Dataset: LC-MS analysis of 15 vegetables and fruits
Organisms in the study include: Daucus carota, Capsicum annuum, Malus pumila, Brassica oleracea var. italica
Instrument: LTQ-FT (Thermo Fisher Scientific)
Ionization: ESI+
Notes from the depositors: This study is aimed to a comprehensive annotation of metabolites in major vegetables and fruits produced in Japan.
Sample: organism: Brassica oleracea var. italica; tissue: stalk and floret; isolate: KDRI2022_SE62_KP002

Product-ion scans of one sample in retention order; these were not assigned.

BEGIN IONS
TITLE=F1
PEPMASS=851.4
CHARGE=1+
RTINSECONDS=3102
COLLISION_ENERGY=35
690.3 41
689.3 100
672.4 3
671.4 7
END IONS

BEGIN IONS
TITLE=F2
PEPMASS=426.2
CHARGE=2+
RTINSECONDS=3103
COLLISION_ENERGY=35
689.3 100
345.1 3
162.9 46
144.9 5
END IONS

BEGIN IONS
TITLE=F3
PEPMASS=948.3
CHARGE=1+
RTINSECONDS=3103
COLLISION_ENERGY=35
930.2 39
904.9 100
843.3 46
821.0 58
807.1 25
792.5 28
787.3 25
786.2 45
785.5 21
688.6 22
687.2 19
676.5 20
663.3 52
626.4 31
560.4 23
519.1 21
512.2 77
498.6 33
END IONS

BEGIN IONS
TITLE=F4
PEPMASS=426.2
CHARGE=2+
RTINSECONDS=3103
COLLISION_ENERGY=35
690.3 35
689.3 100
345.2 4
164.0 4
162.9 58
145.0 5
END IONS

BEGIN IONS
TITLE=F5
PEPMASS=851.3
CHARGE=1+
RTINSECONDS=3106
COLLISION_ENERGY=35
690.3 33
689.3 100
672.5 3
671.4 8
END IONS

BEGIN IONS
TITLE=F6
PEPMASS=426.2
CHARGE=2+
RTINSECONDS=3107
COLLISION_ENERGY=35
690.3 32
689.3 100
345.2 3
163.9 4
162.9 57
145.0 3
END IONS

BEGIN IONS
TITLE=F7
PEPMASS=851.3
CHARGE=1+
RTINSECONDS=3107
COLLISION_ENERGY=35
691.3 42
690.4 100
689.5 33
673.5 3
672.4 9
671.3 2
END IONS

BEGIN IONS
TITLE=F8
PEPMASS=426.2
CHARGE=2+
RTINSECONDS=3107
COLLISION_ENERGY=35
691.3 18
690.3 100
689.3 28
345.6 3
164.0 12
162.9 48
145.0 4
END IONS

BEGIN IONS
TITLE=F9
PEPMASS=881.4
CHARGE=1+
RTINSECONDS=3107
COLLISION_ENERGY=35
719.3 100
701.4 7
689.3 31
671.4 6
END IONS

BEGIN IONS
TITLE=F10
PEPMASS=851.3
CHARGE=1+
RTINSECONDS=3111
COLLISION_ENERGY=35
689.3 100
671.4 7
END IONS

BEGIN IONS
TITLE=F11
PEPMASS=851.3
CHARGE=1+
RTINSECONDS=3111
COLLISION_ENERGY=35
690.3 42
689.3 100
672.5 3
671.4 7
END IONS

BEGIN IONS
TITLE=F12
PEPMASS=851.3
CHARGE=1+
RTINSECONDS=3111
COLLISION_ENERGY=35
691.3 46
690.4 100
689.5 39
673.5 4
672.4 8
671.4 2
END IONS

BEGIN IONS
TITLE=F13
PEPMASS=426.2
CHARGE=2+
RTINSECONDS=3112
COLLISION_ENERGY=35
690.3 31
689.3 100
345.2 3
164.0 4
162.9 55
144.9 4
END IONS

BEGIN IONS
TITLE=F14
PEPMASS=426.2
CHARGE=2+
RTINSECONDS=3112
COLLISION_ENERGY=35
691.4 13
690.3 100
689.3 92
345.4 6
164.0 13
162.9 76
144.9 6
END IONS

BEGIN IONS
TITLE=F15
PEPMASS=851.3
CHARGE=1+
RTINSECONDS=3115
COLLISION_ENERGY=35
689.3 100
671.3 8
END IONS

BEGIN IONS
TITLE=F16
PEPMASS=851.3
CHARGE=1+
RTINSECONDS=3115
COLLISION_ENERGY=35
691.3 47
690.4 100
689.5 36
673.4 4
672.4 8
671.5 3
END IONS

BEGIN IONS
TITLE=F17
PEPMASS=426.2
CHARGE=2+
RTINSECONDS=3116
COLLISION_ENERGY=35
691.3 18
690.4 100
689.5 42
345.5 4
164.0 13
162.9 59
145.0 5
END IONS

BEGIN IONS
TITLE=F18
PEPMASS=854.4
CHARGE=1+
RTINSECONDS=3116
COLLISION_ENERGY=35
692.4 48
691.4 100
690.5 54
689.3 9
674.4 5
673.5 6
672.5 4
END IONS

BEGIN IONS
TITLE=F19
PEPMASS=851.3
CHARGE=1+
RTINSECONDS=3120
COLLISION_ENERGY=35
689.3 100
671.4 8
END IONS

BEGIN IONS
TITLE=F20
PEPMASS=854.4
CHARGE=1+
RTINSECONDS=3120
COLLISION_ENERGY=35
692.3 27
691.4 100
690.5 49
689.5 14
674.4 2
673.4 7
672.4 3
END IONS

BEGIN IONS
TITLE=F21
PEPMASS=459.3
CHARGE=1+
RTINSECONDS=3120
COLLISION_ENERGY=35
449.8 10
442.1 8
441.1 100
432.2 10
423.6 7
422.9 33
410.2 14
405.2 11
379.1 10
378.2 46
370.2 6
366.5 6
341.1 51
324.2 14
311.2 10
297.1 17
283.4 8
163.0 17
END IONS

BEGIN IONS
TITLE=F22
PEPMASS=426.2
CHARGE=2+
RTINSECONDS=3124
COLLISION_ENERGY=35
689.3 100
345.1 3
162.9 45
144.9 4
END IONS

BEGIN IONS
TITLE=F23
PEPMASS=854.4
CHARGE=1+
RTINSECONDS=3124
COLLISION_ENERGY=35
692.3 46
691.3 100
690.3 40
689.3 9
674.5 3
673.4 7
672.4 3
END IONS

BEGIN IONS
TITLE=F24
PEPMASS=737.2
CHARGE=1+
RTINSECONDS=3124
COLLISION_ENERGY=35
718.1 7
710.0 5
701.4 2
697.3 2
682.4 2
575.4 2
574.4 4
573.2 2
565.1 2
369.1 100
351.1 13
247.2 3
207.1 11
END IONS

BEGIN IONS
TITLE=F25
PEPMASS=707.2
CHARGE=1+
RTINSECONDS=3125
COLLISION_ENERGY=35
689.8 3
689.1 6
688.2 7
670.4 3
642.4 2
641.0 5
630.9 7
545.3 8
544.5 5
527.3 4
369.0 100
351.1 10
339.1 90
321.2 3
315.2 4
311.4 3
291.1 3
207.1 29
END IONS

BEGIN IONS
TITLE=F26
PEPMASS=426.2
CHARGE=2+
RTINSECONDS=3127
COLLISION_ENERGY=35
690.2 2
689.3 100
345.0 3
162.9 48
144.9 4
END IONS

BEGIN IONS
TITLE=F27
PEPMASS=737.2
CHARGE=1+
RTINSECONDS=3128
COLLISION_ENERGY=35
369.0 100
351.0 13
207.0 16
END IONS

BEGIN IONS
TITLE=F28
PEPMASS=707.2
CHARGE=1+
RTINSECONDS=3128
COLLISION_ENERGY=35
697.5 2
689.4 6
688.4 13
671.1 2
670.2 3
653.0 3
640.4 2
608.3 3
438.2 5
380.8 2
369.1 100
351.2 10
339.1 65
321.1 5
291.1 4
207.1 33
END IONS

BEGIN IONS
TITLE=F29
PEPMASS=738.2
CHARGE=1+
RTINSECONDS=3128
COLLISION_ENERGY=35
720.3 7
702.2 3
370.1 30
369.0 100
352.1 6
351.1 10
208.0 2
207.0 11
END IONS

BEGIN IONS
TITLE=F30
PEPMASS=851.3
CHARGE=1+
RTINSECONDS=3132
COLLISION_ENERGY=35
690.3 34
689.3 100
672.4 3
671.4 8
END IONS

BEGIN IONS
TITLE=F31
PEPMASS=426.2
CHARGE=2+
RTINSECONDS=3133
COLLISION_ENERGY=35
689.3 100
345.1 3
162.9 50
144.9 4
END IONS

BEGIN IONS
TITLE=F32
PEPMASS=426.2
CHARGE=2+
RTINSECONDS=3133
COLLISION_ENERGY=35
690.3 28
689.3 100
345.2 3
163.9 3
162.9 54
144.9 5
END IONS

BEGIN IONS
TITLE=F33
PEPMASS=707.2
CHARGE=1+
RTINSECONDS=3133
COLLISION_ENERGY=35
544.4 3
369.0 100
351.1 10
339.1 62
321.1 7
207.0 28
END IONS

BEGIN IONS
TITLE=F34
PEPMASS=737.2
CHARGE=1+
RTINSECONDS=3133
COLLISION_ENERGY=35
369.0 100
351.1 14
207.1 16
END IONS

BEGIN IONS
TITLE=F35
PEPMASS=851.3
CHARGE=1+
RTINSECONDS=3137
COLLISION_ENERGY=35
690.3 30
689.3 100
672.4 2
671.4 8
END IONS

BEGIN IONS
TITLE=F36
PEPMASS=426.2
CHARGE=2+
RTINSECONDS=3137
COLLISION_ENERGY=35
690.3 35
689.3 100
345.3 3
164.0 3
162.9 59
144.9 5
END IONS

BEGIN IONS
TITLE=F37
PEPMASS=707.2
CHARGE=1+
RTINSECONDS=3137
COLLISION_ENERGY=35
370.1 5
369.0 100
351.1 10
339.0 63
321.1 8
207.0 24
END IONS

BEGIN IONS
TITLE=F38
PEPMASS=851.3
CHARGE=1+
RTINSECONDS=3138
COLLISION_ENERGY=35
691.3 61
690.4 100
689.3 24
673.4 4
672.4 7
671.4 2
END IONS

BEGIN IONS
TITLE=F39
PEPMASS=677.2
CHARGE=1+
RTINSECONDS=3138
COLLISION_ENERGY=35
659.3 2
658.3 2
369.0 2
339.0 100
321.1 12
END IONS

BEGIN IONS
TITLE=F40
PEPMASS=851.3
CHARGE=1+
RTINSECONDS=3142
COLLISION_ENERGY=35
689.3 100
671.4 8
END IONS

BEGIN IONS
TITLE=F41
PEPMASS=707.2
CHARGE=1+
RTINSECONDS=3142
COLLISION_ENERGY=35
544.8 3
369.1 100
351.0 10
339.1 61
321.0 7
207.0 28
END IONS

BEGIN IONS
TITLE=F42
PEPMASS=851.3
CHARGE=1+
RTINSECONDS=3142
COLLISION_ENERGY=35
690.3 32
689.3 100
672.4 3
671.4 7
END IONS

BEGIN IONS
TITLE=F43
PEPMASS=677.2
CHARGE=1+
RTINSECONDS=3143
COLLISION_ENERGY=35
515.0 2
339.0 100
321.1 11
END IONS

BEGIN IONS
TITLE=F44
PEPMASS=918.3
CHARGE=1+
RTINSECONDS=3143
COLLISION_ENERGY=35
907.9 25
900.2 21
899.5 100
882.8 23
881.4 40
819.9 36
773.4 25
771.4 24
745.4 36
619.5 35
612.3 15
594.6 25
575.4 32
517.2 30
447.5 35
429.2 31
401.3 68
393.4 64
END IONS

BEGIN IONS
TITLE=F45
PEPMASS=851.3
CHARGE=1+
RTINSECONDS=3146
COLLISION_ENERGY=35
689.3 100
671.3 7
END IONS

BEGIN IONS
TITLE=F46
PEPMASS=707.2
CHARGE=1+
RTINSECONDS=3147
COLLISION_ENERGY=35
370.1 6
369.0 100
351.0 15
340.2 3
339.0 68
321.1 4
207.0 26
END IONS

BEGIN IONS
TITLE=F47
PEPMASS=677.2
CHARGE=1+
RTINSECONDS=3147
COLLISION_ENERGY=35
339.0 100
321.1 11
END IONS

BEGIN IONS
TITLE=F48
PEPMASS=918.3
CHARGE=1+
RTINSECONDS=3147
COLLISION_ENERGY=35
900.7 55
899.6 98
882.5 49
881.6 26
875.8 25
863.9 49
856.9 43
853.6 35
773.4 45
755.4 41
709.3 45
698.5 44
618.3 29
617.6 69
581.4 44
531.6 26
529.5 42
489.3 100
END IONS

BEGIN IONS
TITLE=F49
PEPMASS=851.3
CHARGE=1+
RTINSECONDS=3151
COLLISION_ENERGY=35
689.3 100
671.3 8
END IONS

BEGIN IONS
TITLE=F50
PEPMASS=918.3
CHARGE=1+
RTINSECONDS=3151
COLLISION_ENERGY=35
900.5 66
899.6 69
882.4 36
881.3 100
855.7 28
845.6 21
813.8 34
755.4 36
730.6 22
725.7 21
681.7 56
619.2 24
618.2 65
591.1 23
575.3 49
547.2 28
529.3 71
405.8 50
END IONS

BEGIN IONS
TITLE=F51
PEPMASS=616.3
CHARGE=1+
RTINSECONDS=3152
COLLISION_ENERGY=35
480.1 2
470.2 55
454.2 59
452.3 100
436.2 5
END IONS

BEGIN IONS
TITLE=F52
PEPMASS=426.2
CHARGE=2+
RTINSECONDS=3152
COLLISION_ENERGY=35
690.3 30
689.4 100
345.3 4
164.0 3
162.9 56
144.9 5
END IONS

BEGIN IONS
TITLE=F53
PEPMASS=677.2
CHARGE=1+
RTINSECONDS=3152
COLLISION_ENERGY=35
663.6 2
660.4 10
659.3 11
642.3 5
641.4 2
624.3 3
516.1 3
515.0 6
471.3 4
460.5 4
453.3 3
452.3 5
432.2 2
340.1 68
339.0 100
322.2 11
321.1 10
261.0 3
END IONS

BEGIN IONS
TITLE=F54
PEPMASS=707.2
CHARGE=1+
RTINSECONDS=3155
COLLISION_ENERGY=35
688.4 4
544.8 2
369.0 100
350.9 12
339.0 65
321.0 9
207.0 33
END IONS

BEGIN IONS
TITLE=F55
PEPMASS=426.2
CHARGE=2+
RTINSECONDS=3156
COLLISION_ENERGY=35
689.3 100
345.1 3
162.9 44
144.9 3
END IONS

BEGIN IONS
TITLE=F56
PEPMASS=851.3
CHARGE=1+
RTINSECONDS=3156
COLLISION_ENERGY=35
691.3 44
690.4 100
689.5 34
673.4 4
672.4 8
671.5 3
END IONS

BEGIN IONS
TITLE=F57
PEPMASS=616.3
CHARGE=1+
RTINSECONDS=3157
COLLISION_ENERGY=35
598.2 3
470.4 52
469.7 8
454.3 64
452.3 100
436.3 5
291.2 2
END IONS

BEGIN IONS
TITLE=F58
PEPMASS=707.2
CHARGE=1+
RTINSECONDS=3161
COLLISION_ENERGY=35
369.0 100
351.0 12
339.0 57
321.1 6
206.9 31
END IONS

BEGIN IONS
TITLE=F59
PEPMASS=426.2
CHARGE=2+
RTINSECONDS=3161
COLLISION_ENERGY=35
689.3 100
345.1 3
162.9 43
144.9 4
END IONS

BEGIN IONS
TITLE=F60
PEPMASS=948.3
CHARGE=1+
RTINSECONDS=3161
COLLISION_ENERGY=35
931.4 79
930.3 48
929.6 79
920.4 30
912.6 36
911.5 100
910.4 73
894.6 45
891.4 90
888.8 20
875.0 19
834.0 19
832.2 27
788.9 29
786.6 21
749.9 20
582.4 48
373.7 22
END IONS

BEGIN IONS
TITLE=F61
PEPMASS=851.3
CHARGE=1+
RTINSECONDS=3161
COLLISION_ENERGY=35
691.3 39
690.3 100
689.3 25
673.4 2
672.4 7
END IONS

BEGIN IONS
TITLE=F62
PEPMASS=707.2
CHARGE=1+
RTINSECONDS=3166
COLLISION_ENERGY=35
688.5 2
671.0 3
369.0 100
351.0 11
339.1 52
321.1 6
207.0 31
END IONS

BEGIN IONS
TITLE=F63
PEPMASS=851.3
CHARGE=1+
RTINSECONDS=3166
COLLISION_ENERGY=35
690.4 35
689.3 100
672.4 3
671.4 7
END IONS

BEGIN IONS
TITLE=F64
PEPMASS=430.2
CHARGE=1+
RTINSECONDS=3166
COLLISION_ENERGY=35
395.1 9
377.0 78
359.0 32
273.1 78
265.9 30
255.0 39
249.0 12
248.0 34
231.0 100
229.9 8
212.1 5
207.0 24
189.1 96
187.1 9
161.0 11
144.8 7
137.0 9
126.9 7
END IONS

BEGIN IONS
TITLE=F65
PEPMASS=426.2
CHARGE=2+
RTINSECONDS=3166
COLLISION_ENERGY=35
689.3 100
527.4 2
345.1 3
162.9 45
145.0 4
END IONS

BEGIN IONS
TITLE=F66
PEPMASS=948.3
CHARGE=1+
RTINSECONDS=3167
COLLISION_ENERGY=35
929.8 65
912.2 100
904.1 30
902.4 21
896.3 45
841.3 36
774.2 24
736.2 21
675.5 24
664.5 36
663.2 34
643.1 29
633.4 53
619.5 96
585.5 38
580.3 29
417.1 30
335.5 20
END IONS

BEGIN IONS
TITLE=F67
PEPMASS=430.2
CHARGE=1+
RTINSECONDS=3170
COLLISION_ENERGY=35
395.0 11
377.1 76
359.0 36
291.1 5
273.1 77
266.0 32
255.1 42
249.0 14
248.0 31
230.9 100
207.0 24
189.1 98
187.1 9
175.0 5
161.0 10
145.0 6
137.0 11
126.8 9
END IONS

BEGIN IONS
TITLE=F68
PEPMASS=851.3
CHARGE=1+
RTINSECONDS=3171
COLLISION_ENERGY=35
690.3 48
689.3 100
672.4 4
671.4 7
END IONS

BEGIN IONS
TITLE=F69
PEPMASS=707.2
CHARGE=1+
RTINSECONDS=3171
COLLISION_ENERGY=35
690.3 3
689.3 5
545.1 2
370.1 30
369.0 100
351.1 11
340.1 13
339.1 71
322.0 2
321.1 4
208.0 3
207.1 29
END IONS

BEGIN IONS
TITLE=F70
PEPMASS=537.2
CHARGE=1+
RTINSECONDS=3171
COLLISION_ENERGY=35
537.2 7
528.5 21
519.9 9
519.2 77
501.2 16
499.4 7
493.3 53
492.0 9
438.5 43
422.4 15
421.8 8
417.4 12
416.2 11
394.2 15
319.2 8
300.7 8
218.2 7
191.1 100
END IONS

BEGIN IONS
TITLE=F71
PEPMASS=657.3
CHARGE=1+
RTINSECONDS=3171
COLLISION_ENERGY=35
640.4 18
639.4 16
620.4 7
537.2 3
511.3 100
495.3 53
493.4 55
477.4 5
454.3 4
438.4 5
437.3 9
421.4 3
291.1 39
275.2 59
220.1 18
219.0 8
204.1 25
203.1 7
END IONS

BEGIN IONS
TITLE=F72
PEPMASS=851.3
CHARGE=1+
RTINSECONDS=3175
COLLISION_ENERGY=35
689.3 100
671.3 7
END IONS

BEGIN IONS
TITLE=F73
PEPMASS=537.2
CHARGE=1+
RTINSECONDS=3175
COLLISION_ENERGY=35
531.4 6
528.9 6
519.4 21
518.5 9
501.4 3
493.3 12
477.1 3
465.1 3
457.0 20
439.2 15
438.5 16
423.5 3
421.0 4
390.5 6
375.2 3
350.3 4
191.1 100
169.0 2
END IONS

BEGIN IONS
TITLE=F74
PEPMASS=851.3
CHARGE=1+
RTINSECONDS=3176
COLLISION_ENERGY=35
690.3 34
689.3 100
672.4 3
671.4 8
END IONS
